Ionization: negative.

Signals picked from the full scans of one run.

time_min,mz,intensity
0.77,326.905,8.1e2
0.77,328.907,2.7e2
0.77,662.750,1.8e2
0.77,746.719,1.6e2
0.77,1082.560,1.0e2
0.77,145.936,8.3e1
0.78,380.847,1.4e3
0.78,548.769,1.3e3
0.78,464.808,1.2e3
0.78,632.729,1.1e3
0.78,716.694,1.0e3
0.78,800.657,9.2e2
0.78,884.618,7.4e2
0.78,802.656,6.5e2
0.78,1052.543,5.4e2
0.78,968.580,5.3e2
0.78,1054.547,5.1e2
0.78,970.582,4.9e2
0.78,382.849,4.7e2
0.78,1222.469,4.5e2
0.78,1138.504,4.4e2
0.78,1306.428,3.7e2
0.78,1136.509,3.7e2
0.78,1390.390,3.1e2
0.78,1474.354,2.8e2
0.78,1304.428,2.4e2
0.78,888.620,2.2e2
0.78,1224.462,2.2e2
0.78,1221.461,1.9e2
0.78,720.695,1.8e2
0.78,1728.246,1.6e2
0.78,1640.278,1.3e2
0.78,280.914,1.3e2
0.78,1432.367,1.2e2
0.78,1349.416,1.2e2
0.78,700.721,1.0e2
0.78,1516.343,9.9e1
0.78,1645.264,7.5e1
0.78,1557.318,7.3e1
0.79,296.884,1.6e3
0.79,212.924,5.7e2
0.79,298.887,4.3e2
0.79,552.770,1.4e2
0.79,112.988,1.4e2
0.79,297.892,1.0e2
0.79,806.612,1.3e3
0.79,892.577,7.9e2
0.79,554.728,6.8e2
0.79,976.540,5.3e2
0.79,1058.501,4.9e2
0.79,1142.472,3.8e2
0.79,1064.473,3.0e2
0.79,130.961,2.9e2
0.79,1141.491,9.5e1
0.80,128.960,3.0e3
0.80,644.652,3.2e2
0.80,898.540,2.5e2
0.80,388.807,2.5e2
0.80,129.968,9.7e1
0.81,257.072,2.8e2
0.81,880.568,1.2e2
0.81,876.595,1.1e2
0.82,173.107,5.1e2
0.82,131.085,1.5e2
0.83,131.049,6.6e2
0.83,104.037,5.4e2
0.84,145.062,1.2e3
0.84,333.065,2.0e2
0.84,127.053,1.8e2
0.85,162.941,2.8e3
0.85,242.057,4.1e2
0.85,245.048,2.6e2
0.85,208.062,1.6e2
0.85,128.038,9.0e1
0.85,364.847,3.3e2
0.85,164.942,2.5e2
0.85,465.801,2.5e2
0.85,538.734,2.5e2
0.85,674.663,1.6e2
0.85,146.048,1.5e2
0.85,195.054,1.5e2
0.85,573.718,1.2e2
0.85,437.785,1.2e2
0.85,336.826,9.7e1
0.86,703.957,1.1e2
0.87,603.006,1.5e2
0.89,165.046,8.5e1
0.90,478.147,7.7e1
0.91,316.746,1.4e2
0.92,397.990,1.2e2
0.92,126.910,8.3e1
0.93,565.051,5.2e2
0.93,606.073,1.9e2
0.93,197.923,1.9e2
0.93,232.894,1.9e2
0.93,640.992,7.8e1
0.93,158.048,7.2e1
0.94,404.107,1.8e3
0.94,262.062,3.6e2
0.94,575.018,2.7e2
0.94,1297.215,1.8e2
0.94,261.077,1.1e2
0.94,135.925,1.0e2
0.95,439.082,3.2e3
0.95,566.159,1.5e3
0.95,601.137,1.5e3
0.95,781.207,1.3e3
0.95,175.025,1.2e3
0.95,377.088,1.1e3
0.95,1161.278,9.3e2
0.95,424.031,6.1e2
0.95,440.094,5.4e2
0.95,423.036,5.3e2
0.95,819.155,5.3e2
0.95,683.228,5.3e2
0.95,539.143,3.9e2
0.95,517.146,3.4e2
0.95,337.083,3.1e2
0.95,209.070,3.1e2
0.95,1123.329,2.9e2
0.95,1004.228,2.7e2
0.95,405.115,2.7e2
0.95,342.119,2.6e2
0.95,441.090,2.4e2
0.95,242.081,2.2e2
0.95,189.007,1.9e2
0.95,531.125,1.8e2
0.95,376.045,1.6e2
0.95,522.981,1.5e2
0.95,643.171,1.5e2
0.95,882.170,1.4e2
0.95,1325.336,1.4e2
0.95,176.032,1.2e2
0.95,653.077,9.3e1
0.95,702.102,8.1e1
0.95,275.983,7.8e1
0.96,115.005,3.8e2
0.96,503.170,3.6e2
0.96,179.060,2.0e2
0.96,557.956,1.8e2
0.96,913.278,1.6e2
0.96,323.037,1.0e2
0.96,945.127,9.8e1
0.96,310.957,8.7e1
0.96,540.056,3.2e2
1.00,133.016,1.8e2
1.01,612.960,8.6e1
1.03,566.054,1.1e2
1.11,143.001,9.1e1
1.15,503.167,1.8e2
1.18,344.038,8.8e1
1.23,493.960,1.1e2
1.23,572.017,1.1e2
1.29,361.038,8.9e1
1.31,424.030,4.2e2
1.31,423.036,3.8e2
1.31,819.021,2.5e2
1.36,1152.015,8.9e1
1.37,362.032,8.9e1
1.38,758.024,1.7e2
1.38,274.994,7.8e1
1.39,1130.029,1.3e2
1.39,759.009,1.0e2
1.40,358.604,2.0e2
1.40,358.322,1.9e2
1.41,358.004,3.3e3
1.41,1421.154,9.1e1
1.42,741.027,1.2e2
1.42,274.996,7.7e1
1.44,815.996,8.1e1
1.45,1024.153,9.5e2
1.45,457.966,9.8e1
1.45,1028.142,7.7e1
1.45,718.040,2.0e2
1.45,665.119,1.8e2
1.45,272.091,1.6e2
1.46,703.070,3.0e2
1.46,665.113,1.9e2
1.46,666.091,1.4e2
1.46,344.036,8.8e1
1.46,1028.156,7.7e1
1.47,306.080,5.5e2
1.47,759.021,7.7e1
1.48,254.084,1.2e2
1.48,307.088,9.9e1
1.49,272.095,1.6e2
1.49,128.038,7.2e1
1.51,839.129,7.3e1
1.52,540.059,2.9e2
1.52,1021.137,1.6e2
1.53,1021.149,1.8e2
1.58,357.847,7.7e1
1.59,362.039,1.1e2
1.60,345.920,7.3e1
1.61,758.023,1.8e2
1.61,456.954,1.4e2
1.63,755.020,2.0e3
1.63,759.022,1.2e2
1.65,359.776,7.5e1
1.66,248.852,9.3e1
1.67,739.046,2.8e2
1.67,771.977,2.4e2
1.67,1133.028,1.7e2
1.67,767.987,8.2e1
1.67,868.959,7.7e1
1.67,741.030,3.2e2
1.67,1100.058,8.0e1
1.67,607.912,7.8e1
1.68,717.065,4.2e2
1.68,1129.021,3.4e2
1.68,274.994,1.8e2
1.68,359.232,1.1e2
1.68,1100.074,9.3e1
1.68,290.991,8.4e1
1.69,357.993,3.2e3
1.69,359.028,2.1e3
1.69,358.478,1.7e3
1.69,358.606,1.4e3
1.69,769.978,9.6e2
1.69,358.315,7.4e2
1.69,1130.025,6.6e2
1.69,437.991,4.4e2
1.69,259.017,3.0e2
1.69,361.048,2.4e2
1.69,161.990,2.1e2
1.69,116.020,1.4e2
1.69,637.104,9.4e1
1.69,797.024,7.9e1
1.69,241.008,7.6e1
1.69,867.946,7.3e1
1.70,360.023,1.9e3
1.70,690.022,2.5e2
1.70,195.036,8.3e1
1.73,526.957,1.4e2
1.75,456.951,1.1e2
1.87,763.219,3.0e2
1.89,665.059,9.0e1
1.89,611.148,7.9e2
1.90,513.149,1.9e2
1.96,515.168,1.2e2
1.97,515.164,1.4e2
1.98,763.219,3.1e2
1.98,645.193,1.7e2
2.01,647.209,1.4e2
2.05,941.315,9.0e1
2.05,685.187,8.9e1
2.10,645.192,1.4e2
2.19,340.130,1.3e2
2.22,303.078,7.3e1
2.25,362.036,1.3e2
2.29,373.051,4.4e2
2.30,372.040,1.9e3
2.30,374.048,3.7e2
2.32,536.117,4.4e2
2.39,464.079,1.7e2
2.40,481.062,2.8e2
2.40,502.038,1.2e2
2.40,119.053,7.8e1
2.41,224.058,6.2e2
2.41,163.043,1.4e2
2.41,225.067,1.1e2
2.43,208.064,1.8e2
2.44,342.103,1.4e2
2.44,357.091,8.6e1
2.44,343.099,7.5e1
2.46,303.076,3.0e2
2.53,432.007,8.3e1
2.56,164.078,7.5e1
2.58,813.075,5.2e2
2.58,485.995,4.3e2
2.58,851.032,2.5e2
2.58,504.956,2.2e2
2.58,786.034,9.2e1
2.58,358.034,8.0e1
2.59,408.029,2.5e3
2.59,407.039,2.5e3
2.59,406.513,1.5e3
2.59,406.646,1.3e3
2.59,406.337,8.3e2
2.59,865.986,5.9e2
2.59,1274.041,3.4e2
2.59,409.047,2.9e2
2.59,835.057,2.5e2
2.59,1273.036,2.4e2
2.59,463.057,2.3e2
2.59,837.042,2.2e2
2.59,259.018,1.1e2
2.59,853.035,1.1e2
2.59,733.108,9.9e1
2.59,408.504,8.0e1
2.60,422.033,6.8e2
2.60,407.314,9.8e1
2.66,413.994,1.4e2
2.66,460.001,8.0e1
2.67,316.080,4.3e2
2.67,684.066,1.8e2
2.68,374.064,4.6e2
2.70,421.140,7.9e1
2.77,138.059,1.0e2
2.83,404.012,1.6e2
2.83,572.090,1.4e2
2.87,197.050,7.5e1
2.88,478.090,1.5e3
2.88,353.107,1.1e2
2.97,727.199,2.6e2
2.99,386.065,2.2e2
3.16,323.134,1.2e3
3.16,324.145,2.5e2
3.21,285.065,1.7e2
3.31,551.182,2.6e2
3.39,591.031,3.4e2
3.39,985.226,1.7e2
3.39,492.640,1.6e2
3.39,1038.139,1.4e2
3.40,493.103,2.6e3
3.40,494.109,2.3e3
3.40,495.106,4.2e2
3.40,428.111,2.7e2
3.40,962.155,8.5e1
3.41,940.175,4.2e2
3.41,993.089,2.4e2
3.41,572.068,1.6e2
3.41,1442.167,1.1e2
3.41,995.096,8.7e1
3.41,964.148,8.3e1
3.42,448.056,2.7e3
3.42,447.563,1.1e3
3.42,447.698,8.9e2
3.42,815.165,4.3e2
3.42,450.061,4.0e2
3.42,948.035,3.5e2
3.42,895.120,3.2e2
3.42,388.081,3.1e2
3.42,527.021,1.7e2
3.42,917.110,1.7e2
3.42,919.089,1.2e2
3.42,1397.108,8.5e1
3.42,259.017,7.6e1
3.42,918.102,7.5e1
3.42,479.053,3.4e2
3.42,545.982,2.3e2
3.42,933.077,9.3e1
3.43,451.062,3.4e2
3.45,223.064,6.3e2
3.45,385.119,2.5e2
3.45,137.015,7.7e1
3.48,901.269,4.1e2
3.50,160.045,8.3e1
3.53,388.079,5.1e2
3.55,446.120,1.3e2
3.55,247.066,7.6e1
3.56,755.211,2.4e2
3.69,521.214,1.3e2
3.69,683.263,1.0e2
3.71,508.104,1.9e2
3.75,771.206,1.2e3
3.75,839.144,4.0e2
3.75,838.144,3.9e2
3.75,837.185,2.4e2
3.75,792.128,1.8e2
3.75,1133.310,1.0e2
3.75,593.154,9.8e1
3.75,223.065,7.3e1
3.75,802.209,1.7e2
3.75,1479.443,1.3e2
3.75,857.153,1.3e2
3.76,739.208,7.9e3
3.76,1085.306,8.3e2
3.76,1139.228,1.0e2
3.77,444.010,1.5e2
3.78,444.002,1.4e2
3.81,365.153,9.0e1
3.81,450.063,8.9e1
3.84,501.088,1.4e2
3.84,875.174,8.7e1
3.84,822.158,7.7e1
3.85,385.096,3.8e3
3.85,386.119,1.7e3
3.85,205.048,1.4e3
3.85,824.154,1.1e3
3.85,247.064,7.3e2
3.85,1210.283,6.6e2
3.85,871.170,4.9e2
3.85,387.130,4.3e2
3.85,771.243,3.9e2
3.85,190.029,3.8e2
3.85,206.061,2.9e2
3.85,265.077,2.5e2
3.85,325.098,2.4e2
3.85,164.051,2.3e2
3.85,385.592,2.2e2
3.85,224.070,2.2e2
3.85,769.225,1.7e2
3.85,795.203,1.5e2
3.85,1596.401,1.5e2
3.85,248.071,1.4e2
3.85,295.090,1.3e2
3.85,473.098,1.3e2
3.85,1157.368,8.8e1
3.85,870.178,8.8e1
